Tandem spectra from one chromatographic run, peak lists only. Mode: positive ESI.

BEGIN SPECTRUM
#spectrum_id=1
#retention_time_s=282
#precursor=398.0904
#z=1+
86.0980: 527
268.1012: 526
276.0954: 310
286.1128: 278
292.0900: 227
298.0804: 1028
316.0917: 7139
317.0888: 1361
328.0852: 654
334.0959: 2524
335.1059: 595
342.0714: 292
346.1035: 744
347.1061: 218
360.0747: 490
370.0598: 1221
371.0624: 386
388.0788: 432
398.0907: 10000
END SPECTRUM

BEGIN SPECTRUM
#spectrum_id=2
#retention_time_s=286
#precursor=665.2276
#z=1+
336.1200: 2440
337.1231: 676
352.1012: 10000
353.1044: 2161
354.0924: 564
END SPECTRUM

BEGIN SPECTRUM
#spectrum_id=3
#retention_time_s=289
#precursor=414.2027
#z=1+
101.0713: 7124
102.1289: 322
268.0702: 403
268.0966: 10000
269.1003: 2310
286.1069: 3997
287.1148: 703
314.1385: 1317
END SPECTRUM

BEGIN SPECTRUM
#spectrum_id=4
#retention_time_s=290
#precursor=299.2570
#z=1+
81.0712: 2700
83.0871: 3831
89.0612: 3162
95.0868: 2917
97.1026: 3525
107.0869: 1111
109.1029: 2766
111.1183: 2264
119.0867: 1096
133.0872: 886
133.1020: 1809
147.1187: 865
161.1349: 950
240.2136: 1007
240.2318: 4473
245.2301: 2438
263.2397: 1370
268.0970: 10000
268.2669: 1114
269.1025: 1006
283.1747: 933
286.1124: 4209
END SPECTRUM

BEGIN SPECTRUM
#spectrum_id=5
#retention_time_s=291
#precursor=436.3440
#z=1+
124.0886: 9434
149.0254: 10000
268.1002: 977
378.7839: 641
END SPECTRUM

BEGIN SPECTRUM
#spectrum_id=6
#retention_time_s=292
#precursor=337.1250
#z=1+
308.0893: 351
309.0922: 291
337.1241: 10000
END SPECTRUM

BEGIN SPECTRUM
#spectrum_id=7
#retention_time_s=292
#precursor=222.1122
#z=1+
91.0556: 1593
93.0713: 1997
95.0868: 847
113.9637: 3506
119.0508: 3018
121.1027: 1652
131.9761: 1898
132.9601: 707
137.9659: 2113
141.9586: 3665
149.0254: 2332
155.9746: 9639
156.9828: 3511
159.9690: 5347
163.0770: 667
165.0567: 2556
174.9952: 1810
177.9589: 6206
178.1225: 4036
182.9639: 969
200.9723: 10000
222.1160: 7158
END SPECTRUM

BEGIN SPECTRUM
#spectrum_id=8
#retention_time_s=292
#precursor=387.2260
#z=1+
75.1008: 308
89.0609: 690
133.0871: 386
268.0699: 542
268.0965: 10000
269.0998: 1824
286.1076: 4626
287.1154: 1200
314.1387: 1650
END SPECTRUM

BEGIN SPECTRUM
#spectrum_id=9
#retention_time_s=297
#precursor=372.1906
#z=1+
89.0608: 676
90.9780: 1852
268.0712: 630
268.0966: 10000
269.1018: 1407
286.1076: 4609
287.1136: 534
307.9669: 452
314.1434: 2454
315.1449: 500
327.1969: 597
END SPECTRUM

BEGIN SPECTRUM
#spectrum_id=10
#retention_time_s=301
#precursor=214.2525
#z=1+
81.0713: 464
83.0868: 676
85.1027: 1820
88.0769: 435
95.0869: 1605
100.1134: 435
109.1022: 540
133.1024: 503
149.9426: 436
151.9392: 484
157.0281: 3091
214.2561: 10000
END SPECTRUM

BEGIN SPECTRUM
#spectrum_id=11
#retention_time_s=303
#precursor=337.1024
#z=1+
257.2306: 2256
303.2318: 6334
308.0891: 10000
309.0974: 3080
END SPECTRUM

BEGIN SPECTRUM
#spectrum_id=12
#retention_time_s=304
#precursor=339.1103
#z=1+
78.9796: 2356
108.0593: 2317
109.1024: 2984
131.1684: 1970
133.1022: 2408
135.1195: 2580
257.2294: 4446
277.2195: 3679
303.2375: 10000
304.2364: 3317
END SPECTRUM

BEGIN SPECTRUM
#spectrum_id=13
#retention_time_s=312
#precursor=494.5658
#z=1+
89.0246: 159
89.0603: 470
105.9732: 159
133.0868: 239
140.0702: 167
184.0755: 193
221.1177: 156
268.3010: 467
270.3192: 267
330.6844: 165
494.5653: 10000
END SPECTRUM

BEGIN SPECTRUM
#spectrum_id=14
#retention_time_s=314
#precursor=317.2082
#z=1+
93.0709: 160
95.0867: 199
101.0612: 152
109.1023: 166
133.1023: 141
147.1182: 195
149.0609: 163
149.0975: 214
173.0972: 162
217.0589: 138
241.1959: 171
248.8315: 134
259.1716: 285
270.1046: 199
271.1711: 148
271.2083: 452
272.2125: 164
273.1884: 251
299.2024: 263
301.1849: 305
301.2201: 255
317.2071: 10000
END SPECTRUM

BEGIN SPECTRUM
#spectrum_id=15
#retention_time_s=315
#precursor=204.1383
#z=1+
95.0866: 62
107.0616: 66
113.9639: 1361
119.0865: 81
121.0668: 76
121.1025: 127
131.9744: 645
133.1017: 58
135.0818: 74
135.1180: 96
145.1028: 60
148.0884: 246
149.0253: 798
154.9917: 141
163.0293: 75
165.1153: 67
187.1130: 76
188.1094: 86
189.1176: 397
189.2000: 68
204.1414: 10000
END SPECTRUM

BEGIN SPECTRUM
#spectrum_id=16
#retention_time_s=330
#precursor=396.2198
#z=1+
89.0611: 401
121.0662: 342
165.0931: 342
189.0086: 366
243.0712: 324
309.1564: 448
327.1664: 453
333.1515: 608
335.1664: 3259
336.1765: 990
337.1820: 10000
338.1848: 2712
339.1929: 444
353.1834: 511
355.1927: 7837
356.1957: 2500
373.1975: 496
END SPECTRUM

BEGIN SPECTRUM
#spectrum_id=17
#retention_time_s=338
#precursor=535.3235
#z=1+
89.0610: 94
114.0024: 68
183.9642: 73
186.0132: 77
191.0058: 76
237.2233: 76
271.1204: 89
405.8528: 83
535.3240: 10000
END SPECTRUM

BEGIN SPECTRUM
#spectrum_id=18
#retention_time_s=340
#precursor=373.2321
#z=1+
90.9771: 5962
327.2268: 10000
328.2299: 2385
329.2415: 361
373.2322: 2124
END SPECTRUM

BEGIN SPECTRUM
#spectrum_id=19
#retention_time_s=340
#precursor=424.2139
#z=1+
112.0884: 333
333.1509: 670
335.1666: 3396
336.1766: 657
337.1254: 321
337.1820: 10000
338.1854: 2566
339.1841: 529
353.1770: 856
355.1927: 8530
356.1958: 2277
365.2187: 335
378.2101: 470
END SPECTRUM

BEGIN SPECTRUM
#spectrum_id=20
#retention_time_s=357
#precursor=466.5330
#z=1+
85.0772: 179
85.1025: 294
89.0604: 1087
110.0724: 181
112.0886: 224
130.0206: 143
133.0871: 271
239.1529: 200
242.2872: 132
248.0764: 159
438.7457: 175
466.5345: 10000
END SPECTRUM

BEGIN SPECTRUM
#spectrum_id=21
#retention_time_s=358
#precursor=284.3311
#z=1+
83.0868: 611
85.1021: 867
88.0768: 715
89.0609: 699
97.1025: 713
110.0723: 713
116.1084: 679
116.9735: 1396
136.0883: 565
149.0835: 688
151.0991: 525
156.0132: 1513
200.0953: 541
202.1104: 1069
233.8998: 3536
234.9040: 526
238.8815: 1244
239.1516: 549
240.2318: 10000
241.2387: 1074
261.0468: 2028
261.8946: 2450
END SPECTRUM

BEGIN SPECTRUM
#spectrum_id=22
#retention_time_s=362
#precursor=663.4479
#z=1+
85.1023: 350
87.0454: 435
89.0609: 1110
133.0869: 303
175.8348: 307
177.1137: 415
211.0956: 396
309.2825: 375
327.0773: 2427
328.0868: 428
383.1411: 4670
384.1496: 1201
439.2039: 5488
440.1591: 417
440.2056: 2389
495.2650: 10000
496.2681: 3513
497.2780: 464
551.3275: 5410
552.3426: 1514
607.3898: 3503
608.4072: 1797
END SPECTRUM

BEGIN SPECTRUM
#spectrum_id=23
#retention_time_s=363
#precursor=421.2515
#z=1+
173.0131: 593
174.9905: 920
177.0078: 571
189.0085: 748
335.1657: 2134
337.1823: 2407
339.1975: 1470
340.2084: 511
353.1851: 598
355.1917: 2040
356.2056: 604
357.2084: 10000
358.2119: 2776
359.2082: 1146
375.2180: 4463
376.2214: 1332
377.2230: 1051
380.2297: 415
END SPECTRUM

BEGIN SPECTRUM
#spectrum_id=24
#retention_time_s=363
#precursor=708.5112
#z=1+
327.0833: 922
383.1402: 2761
384.1501: 715
439.2028: 5835
440.2074: 1758
495.2653: 10000
496.2682: 4585
497.2813: 809
551.3282: 5107
552.3322: 2793
553.3423: 321
607.3911: 5376
608.3925: 2729
663.4526: 4287
664.4572: 2522
665.4581: 411
END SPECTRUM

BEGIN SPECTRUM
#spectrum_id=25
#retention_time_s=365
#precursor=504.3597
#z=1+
85.0773: 511
87.0928: 565
89.9162: 345
110.0724: 576
112.0883: 376
235.0518: 3064
236.0577: 413
291.1147: 5273
292.1226: 1603
347.1760: 10000
348.1805: 3716
403.2393: 4304
404.2498: 1948
459.3029: 2439
460.3106: 1155
END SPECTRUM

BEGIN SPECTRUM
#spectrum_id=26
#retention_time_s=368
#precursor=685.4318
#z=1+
89.0610: 469
104.9371: 273
115.0769: 286
117.0921: 309
133.0872: 371
397.1386: 319
685.4363: 10000
END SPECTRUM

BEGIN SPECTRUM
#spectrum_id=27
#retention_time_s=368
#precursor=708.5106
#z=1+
327.0770: 785
383.1405: 2162
384.1431: 687
439.2029: 4602
440.2062: 1665
441.2169: 304
495.1642: 307
495.2653: 10000
496.2690: 4207
497.2721: 478
551.3279: 4744
552.3315: 2257
553.3342: 382
607.3906: 4431
608.3937: 2571
609.3999: 487
663.4529: 3850
664.4563: 2245
665.4581: 515
END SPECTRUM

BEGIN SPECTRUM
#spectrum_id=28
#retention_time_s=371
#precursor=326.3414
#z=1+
83.0869: 1847
85.0771: 1112
89.0610: 5841
95.0869: 1228
97.9934: 1131
99.0932: 1309
100.0770: 1228
110.0726: 2053
112.0883: 1943
133.0875: 1686
141.1248: 1080
149.1360: 1101
163.1829: 1165
177.1157: 1447
226.2182: 1496
233.9037: 4809
238.8836: 1195
261.8991: 10000
263.8893: 7807
282.2870: 1287
283.1786: 1495
284.2972: 1867
END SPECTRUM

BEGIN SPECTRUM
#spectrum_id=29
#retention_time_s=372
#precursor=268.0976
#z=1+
81.0710: 1053
89.0612: 1897
95.0869: 1339
97.1026: 637
98.9846: 6055
109.1022: 876
110.0727: 571
131.9755: 546
133.0876: 1285
141.0121: 632
155.0480: 622
157.0079: 1208
161.0837: 614
185.0011: 3076
186.0789: 590
195.1225: 3171
212.1101: 1370
213.1292: 652
223.1214: 1553
227.1070: 1438
228.2353: 705
268.0971: 10000
END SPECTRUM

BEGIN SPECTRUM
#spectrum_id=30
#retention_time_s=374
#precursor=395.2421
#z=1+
95.0866: 595
107.0863: 406
109.1024: 560
110.0724: 656
112.0882: 807
112.1399: 433
173.0122: 563
174.9911: 569
189.0070: 656
303.2343: 959
313.0862: 455
331.1805: 660
337.1873: 624
349.1978: 906
349.2340: 3772
350.2407: 435
368.9529: 439
395.2403: 10000
END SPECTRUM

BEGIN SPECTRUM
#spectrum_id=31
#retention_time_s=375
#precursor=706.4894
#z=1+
85.1021: 849
87.0451: 594
89.0610: 2629
115.0762: 679
117.0918: 964
121.0661: 612
133.0875: 1976
245.2216: 546
258.8741: 614
327.0827: 907
383.1439: 1792
439.2044: 5615
495.2650: 10000
496.2756: 1132
551.3278: 4563
607.3906: 5879
608.4019: 804
663.4658: 2910
664.4657: 1062
706.4849: 729
END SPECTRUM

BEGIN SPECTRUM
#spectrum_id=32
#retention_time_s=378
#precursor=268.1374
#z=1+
81.0460: 2218
81.0708: 1363
83.0867: 1204
89.0611: 3010
95.0870: 2735
98.9846: 10000
110.0727: 2893
113.9651: 2456
133.0871: 1219
151.0983: 1145
157.0079: 3243
161.0842: 2133
185.0009: 7666
186.0800: 2302
195.1231: 5533
200.0951: 2063
223.1207: 1272
226.1138: 1137
227.1075: 3383
228.2343: 2149
229.1205: 1849
268.1348: 4639
END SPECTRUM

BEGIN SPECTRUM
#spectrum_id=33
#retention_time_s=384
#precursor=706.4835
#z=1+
85.1029: 734
87.0451: 931
89.0611: 2480
115.0766: 815
117.0920: 978
117.9960: 498
129.9773: 559
133.0872: 1802
150.1850: 498
175.1347: 565
178.9079: 2742
258.8715: 10000
327.0822: 801
383.1454: 1176
439.2043: 3694
495.2642: 6704
496.2693: 1438
551.3278: 3577
607.3897: 3733
639.6276: 688
663.4676: 2532
664.4598: 683
END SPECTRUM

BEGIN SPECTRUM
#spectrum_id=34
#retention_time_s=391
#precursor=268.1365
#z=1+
89.0611: 3179
95.0870: 1926
98.9845: 10000
122.0722: 1672
131.9758: 1008
133.0873: 2217
136.0882: 954
147.0673: 985
157.0080: 3535
161.0843: 2122
185.0007: 9072
185.0845: 1116
186.0789: 1643
187.1001: 2207
188.0942: 1180
195.1227: 6289
200.0959: 2103
223.1198: 1161
227.1039: 4290
228.1294: 1704
229.1214: 1105
268.1347: 5454
END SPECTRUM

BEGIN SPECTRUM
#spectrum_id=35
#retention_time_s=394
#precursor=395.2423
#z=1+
85.0772: 945
89.0611: 638
95.0867: 916
110.0733: 808
123.1176: 540
151.0299: 574
189.0073: 721
216.8977: 558
228.0931: 669
303.2329: 956
331.1838: 953
337.0830: 579
345.2368: 593
349.1978: 1188
349.2415: 5249
350.2418: 762
395.2412: 10000
END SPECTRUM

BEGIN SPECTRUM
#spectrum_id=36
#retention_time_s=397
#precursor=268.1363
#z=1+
81.0707: 1177
89.0612: 4087
95.0869: 2028
98.9846: 10000
109.1024: 1064
113.9648: 958
122.0730: 2251
123.1179: 1053
131.9761: 972
133.0876: 3015
141.0125: 1033
147.0680: 988
157.0081: 2700
185.0034: 7695
186.0797: 1182
188.0961: 2181
195.1225: 5312
223.1211: 2244
227.1038: 4451
228.1283: 970
228.2347: 979
268.1345: 3787
END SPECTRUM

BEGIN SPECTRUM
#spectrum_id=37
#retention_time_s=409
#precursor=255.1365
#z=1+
81.0461: 5024
89.0610: 2343
109.0775: 2583
110.0729: 6982
111.0806: 2477
112.0885: 2443
122.0725: 2568
134.0735: 4961
135.0679: 4529
136.0887: 5688
148.0881: 3862
149.0840: 5381
173.0850: 8330
174.0791: 2788
175.1004: 7939
176.0948: 2446
188.0946: 2568
214.1091: 10000
215.1078: 8770
216.1279: 5479
218.1297: 2311
229.1230: 2515
END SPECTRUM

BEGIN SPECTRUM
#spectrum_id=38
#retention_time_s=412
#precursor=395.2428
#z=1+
81.0709: 478
85.8785: 404
110.0723: 620
112.0880: 466
116.9734: 398
141.0717: 425
174.9923: 491
189.0081: 546
303.2341: 686
331.1833: 1549
349.1947: 923
349.2410: 3096
350.2431: 505
395.2410: 10000
END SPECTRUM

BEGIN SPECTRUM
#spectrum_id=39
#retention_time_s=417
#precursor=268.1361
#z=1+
85.0771: 936
89.0612: 2866
95.0867: 1082
98.9846: 7920
110.0724: 986
113.9645: 1364
131.9755: 1848
133.0876: 2072
136.0882: 956
149.0842: 2354
157.0058: 3250
161.0837: 1043
185.0008: 10000
186.0798: 2079
187.0860: 1031
187.1003: 1100
195.1230: 5122
223.1211: 2368
227.1079: 2090
228.2360: 1852
229.1229: 1790
268.1346: 3052
END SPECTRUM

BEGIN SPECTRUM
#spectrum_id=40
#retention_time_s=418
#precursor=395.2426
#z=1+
85.0661: 342
85.0771: 346
89.0610: 324
95.0873: 255
110.0727: 276
112.0880: 392
128.0871: 236
140.0056: 258
173.0122: 515
174.9918: 1050
189.0072: 484
195.1804: 260
206.1191: 306
289.1460: 259
303.2349: 1466
331.1836: 1220
333.1773: 496
349.1945: 1173
349.2411: 3389
350.2414: 381
351.1893: 283
395.2406: 10000
END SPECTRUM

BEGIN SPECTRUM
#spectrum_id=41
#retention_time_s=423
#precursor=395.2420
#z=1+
90.9781: 239
99.0930: 210
110.0721: 269
112.0879: 249
116.9728: 266
118.0086: 197
160.1355: 206
174.9919: 231
185.0139: 210
185.0494: 258
189.0078: 388
206.1201: 329
303.2346: 1247
304.2379: 405
331.1838: 853
333.1747: 274
349.1952: 704
349.2343: 4058
350.2446: 923
395.2408: 10000
END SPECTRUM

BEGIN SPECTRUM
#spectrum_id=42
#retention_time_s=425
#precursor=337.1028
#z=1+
79.9161: 3703
81.0709: 10000
83.0867: 8463
97.1020: 4502
109.1023: 7964
110.0721: 5285
112.0882: 4953
134.0727: 3639
137.0826: 4333
151.0997: 6078
159.0029: 5251
238.1275: 4121
308.9585: 4668
321.3169: 5835
END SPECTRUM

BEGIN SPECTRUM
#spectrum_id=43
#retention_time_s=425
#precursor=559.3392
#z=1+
95.0506: 525
127.0214: 666
128.9243: 498
149.0979: 536
204.9538: 860
222.9647: 6128
223.9704: 436
261.0206: 325
278.9992: 464
279.0271: 10000
280.0353: 1111
281.0279: 621
335.0896: 1622
END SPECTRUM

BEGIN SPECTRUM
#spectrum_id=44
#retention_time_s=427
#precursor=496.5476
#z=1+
85.1022: 709
89.0608: 488
110.0723: 426
112.0881: 813
133.0871: 512
171.0149: 407
227.8985: 383
268.2997: 10000
269.3071: 2133
272.2972: 575
318.7943: 442
378.3498: 362
380.4242: 421
382.8083: 586
383.8085: 454
475.4041: 423
478.5442: 1800
END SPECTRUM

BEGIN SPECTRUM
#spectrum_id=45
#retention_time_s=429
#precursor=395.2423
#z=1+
85.0769: 314
90.9770: 1902
102.0735: 225
110.0724: 342
158.9661: 1229
173.0125: 374
174.9918: 321
206.1208: 1181
220.1540: 265
303.2346: 1031
331.1824: 391
349.1945: 953
349.2405: 3574
350.2427: 416
395.2409: 10000
END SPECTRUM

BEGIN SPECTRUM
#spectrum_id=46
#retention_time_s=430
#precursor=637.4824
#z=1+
177.1296: 1857
191.1087: 870
219.1041: 696
233.1936: 4827
234.1975: 606
273.1888: 563
283.2622: 4106
295.1727: 1710
309.2807: 848
311.2997: 2336
349.2222: 1736
377.2162: 873
395.2269: 851
405.2940: 478
433.2797: 970
451.2923: 792
563.4197: 2637
564.4223: 776
581.4314: 671
619.4727: 10000
620.4748: 4998
621.4885: 869
END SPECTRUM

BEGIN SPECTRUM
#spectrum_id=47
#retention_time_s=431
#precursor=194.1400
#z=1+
83.0610: 2912
85.0765: 3777
89.0602: 2137
95.0608: 2185
97.0765: 3470
109.0765: 3262
110.0717: 4872
111.0921: 6455
112.0873: 10000
122.0716: 2102
123.0682: 2234
124.0871: 2744
135.0441: 5980
136.0868: 7544
138.1025: 2540
149.0821: 4682
150.1026: 2222
151.0997: 2787
152.1201: 3118
153.1135: 5141
177.1134: 5788
194.1428: 7352
END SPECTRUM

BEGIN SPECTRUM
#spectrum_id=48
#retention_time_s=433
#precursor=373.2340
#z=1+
85.0771: 493
90.9771: 8252
153.1346: 403
156.0160: 490
169.0487: 442
212.1004: 474
215.1269: 429
230.7537: 421
245.9599: 493
250.0164: 516
327.2269: 10000
328.2361: 2030
END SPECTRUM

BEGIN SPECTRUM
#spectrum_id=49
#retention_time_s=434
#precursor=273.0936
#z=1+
83.0615: 612
95.0614: 327
109.0775: 797
110.0728: 768
111.0928: 583
112.0884: 981
122.0728: 632
124.0884: 599
146.9989: 364
148.0883: 660
150.1046: 1183
163.0998: 688
165.0083: 1267
167.0087: 863
173.0831: 346
174.0085: 1139
175.0993: 370
176.0083: 369
230.1425: 364
232.0707: 433
233.0797: 724
273.0941: 10000
END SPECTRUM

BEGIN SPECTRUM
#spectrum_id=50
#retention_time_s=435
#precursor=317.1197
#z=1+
80.0427: 201
80.9492: 1259
81.0712: 286
82.9459: 374
83.0636: 205
87.0928: 234
90.9780: 497
106.1239: 200
110.0723: 293
110.9022: 190
112.0877: 250
113.0608: 269
113.9144: 219
144.9475: 232
183.1051: 229
253.8668: 278
271.8731: 294
317.1202: 10000
END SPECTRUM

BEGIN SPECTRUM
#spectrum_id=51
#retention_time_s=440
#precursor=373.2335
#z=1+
85.0812: 347
87.0942: 365
90.9771: 8018
112.0885: 403
151.1008: 324
210.9327: 356
233.1250: 341
327.2269: 10000
328.2311: 2705
332.9081: 363
373.2372: 3030
END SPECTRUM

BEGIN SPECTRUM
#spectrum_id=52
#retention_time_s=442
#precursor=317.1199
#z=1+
78.9831: 145
80.9492: 2173
82.9462: 1080
90.9781: 833
112.0880: 270
148.9369: 247
167.0219: 212
317.1204: 10000
END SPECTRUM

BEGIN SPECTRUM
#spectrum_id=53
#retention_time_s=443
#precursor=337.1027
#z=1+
81.0708: 7477
83.0868: 7897
90.0618: 4385
90.9777: 6120
95.0869: 10000
109.1025: 8838
111.0928: 5462
111.1180: 6090
121.1028: 5496
132.9887: 5857
135.0039: 6009
135.1176: 8787
186.0016: 4737
321.3174: 9254
END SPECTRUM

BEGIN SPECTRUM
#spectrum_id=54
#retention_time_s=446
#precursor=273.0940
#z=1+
109.0771: 261
110.0725: 657
111.0813: 291
122.0722: 250
124.0883: 286
148.0880: 434
149.0840: 249
150.1045: 1217
151.0991: 265
163.0999: 627
165.0109: 733
167.0082: 559
174.0115: 861
175.0992: 301
176.0096: 532
188.0948: 298
191.1308: 258
216.1263: 252
230.1434: 276
232.0725: 293
233.0774: 244
273.0939: 10000
END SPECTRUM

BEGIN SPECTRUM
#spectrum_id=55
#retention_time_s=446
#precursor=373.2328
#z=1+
90.9771: 7974
327.1924: 647
327.2269: 10000
328.2294: 2891
373.2357: 2249
END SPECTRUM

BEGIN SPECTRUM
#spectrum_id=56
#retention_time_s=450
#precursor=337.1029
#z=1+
75.8963: 5091
80.0505: 5145
81.0709: 8790
83.0867: 9154
95.0866: 10000
97.0779: 6256
97.1023: 8718
109.1026: 5431
110.0723: 6210
111.0816: 5748
120.9467: 6340
128.1084: 5223
135.0044: 5810
137.0834: 8188
149.0849: 5127
149.1329: 5550
159.0042: 6101
163.0984: 6179
182.8960: 5171
184.8911: 8172
203.0672: 8344
213.1150: 5748
END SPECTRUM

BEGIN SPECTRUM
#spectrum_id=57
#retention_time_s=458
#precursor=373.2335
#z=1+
89.0604: 321
90.9771: 5962
327.1927: 445
327.2269: 10000
328.2296: 1816
373.2373: 2014
END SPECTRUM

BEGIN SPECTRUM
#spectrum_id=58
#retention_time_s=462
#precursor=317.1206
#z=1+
79.9250: 141
80.9484: 3096
81.0711: 141
82.9456: 1385
90.9780: 1014
95.9579: 162
110.0724: 373
111.0934: 157
112.0886: 240
113.0609: 162
114.9171: 163
149.0612: 214
155.9591: 175
189.1915: 156
269.9539: 166
271.8743: 242
317.1202: 10000
END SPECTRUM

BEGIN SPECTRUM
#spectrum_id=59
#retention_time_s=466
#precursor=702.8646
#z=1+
90.9771: 3516
158.9640: 4387
226.9513: 10000
227.9547: 376
294.9387: 680
362.9260: 2136
430.9133: 703
END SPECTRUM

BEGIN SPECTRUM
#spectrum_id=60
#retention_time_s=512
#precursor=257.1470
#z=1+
140.0682: 10000
141.0732: 353
197.8937: 950
213.8889: 332
215.9045: 412
217.9621: 410
234.9562: 1004
253.8840: 826
END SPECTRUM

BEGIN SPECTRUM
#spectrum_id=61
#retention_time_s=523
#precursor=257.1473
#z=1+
140.0682: 10000
141.0732: 366
194.9457: 304
197.8935: 352
234.9553: 1097
253.8837: 759
257.1506: 913
END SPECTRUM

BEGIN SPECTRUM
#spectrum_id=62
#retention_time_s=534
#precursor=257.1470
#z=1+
140.0701: 10000
141.0730: 420
217.9618: 319
234.9558: 1384
253.8836: 388
END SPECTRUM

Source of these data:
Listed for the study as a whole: Homo sapiens, environmental samples
Mass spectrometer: Orbitrap (Q-Exactive)
Study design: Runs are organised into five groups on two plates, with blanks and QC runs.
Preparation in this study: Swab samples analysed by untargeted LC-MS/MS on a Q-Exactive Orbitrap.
